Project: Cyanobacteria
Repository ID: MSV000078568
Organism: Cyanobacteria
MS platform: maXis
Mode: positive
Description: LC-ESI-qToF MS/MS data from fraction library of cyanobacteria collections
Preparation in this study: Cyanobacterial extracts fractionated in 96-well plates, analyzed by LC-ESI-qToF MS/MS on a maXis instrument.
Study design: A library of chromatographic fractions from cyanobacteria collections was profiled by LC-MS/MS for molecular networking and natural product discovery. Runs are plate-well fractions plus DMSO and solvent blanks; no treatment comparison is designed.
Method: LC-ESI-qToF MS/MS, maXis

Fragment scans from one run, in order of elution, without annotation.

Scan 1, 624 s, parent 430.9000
strong (>30%): 226.9511
medium (5-30%): 45.0227 158.9640 184.8869 227.9518 294.9335 362.9279 421.2349 428.2913 429.3234

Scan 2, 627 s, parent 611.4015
strong (>30%): 200.9517 226.9501 336.9172 404.9082 406.9594 430.9174 562.0736 576.8937 600.6454 609.3631

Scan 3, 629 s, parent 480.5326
strong (>30%): 232.1304 240.1584 242.9330 256.2988 333.0898 376.6926 380.0918 441.2964 446.2890 454.0673

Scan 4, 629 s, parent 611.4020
strong (>30%): 173.1673 185.1372 226.9492 233.1777 272.6978 283.2764 311.9333 380.8061 456.8350 609.4999

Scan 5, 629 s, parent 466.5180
strong (>30%): 158.9592 190.0465 226.9487 242.2818 251.9459 265.9590 268.2952 362.9491 365.1402 430.9217

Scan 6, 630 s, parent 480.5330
strong (>30%): 107.9661 265.9663 313.1967 345.9171 403.7855 441.3017 460.2250 477.3600 478.2753 478.7807

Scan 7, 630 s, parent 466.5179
strong (>30%): 158.9619 165.1692 197.0124 226.9534 239.1541 245.0752 427.2961 463.2776 464.2987 464.7620

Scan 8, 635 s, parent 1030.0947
strong (>30%): 522.5956
medium (5-30%): 158.9652 216.9232 226.9506 409.9918 494.5595 495.5634 520.5729 523.5961 524.6044

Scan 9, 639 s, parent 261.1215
strong (>30%): 103.9560 107.0828 122.0969 124.8969 195.0256 215.0835 217.8829 258.2846 259.0400 259.1135

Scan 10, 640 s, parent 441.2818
strong (>30%): 438.5023 439.5073
medium (5-30%): 99.1358 158.9605 184.8908 226.9471 262.9012 330.8487 439.2310 439.3836

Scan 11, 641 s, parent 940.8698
strong (>30%): 226.9520 522.5925 523.5970
medium (5-30%): 134.9145 158.9643 324.8702 362.9252 397.8522 524.6064 636.9261

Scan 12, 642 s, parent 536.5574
strong (>30%): 270.3132 284.2968 453.7754 471.7897
medium (5-30%): 265.9722 312.3302 489.7979 497.0140 507.1550 534.8225
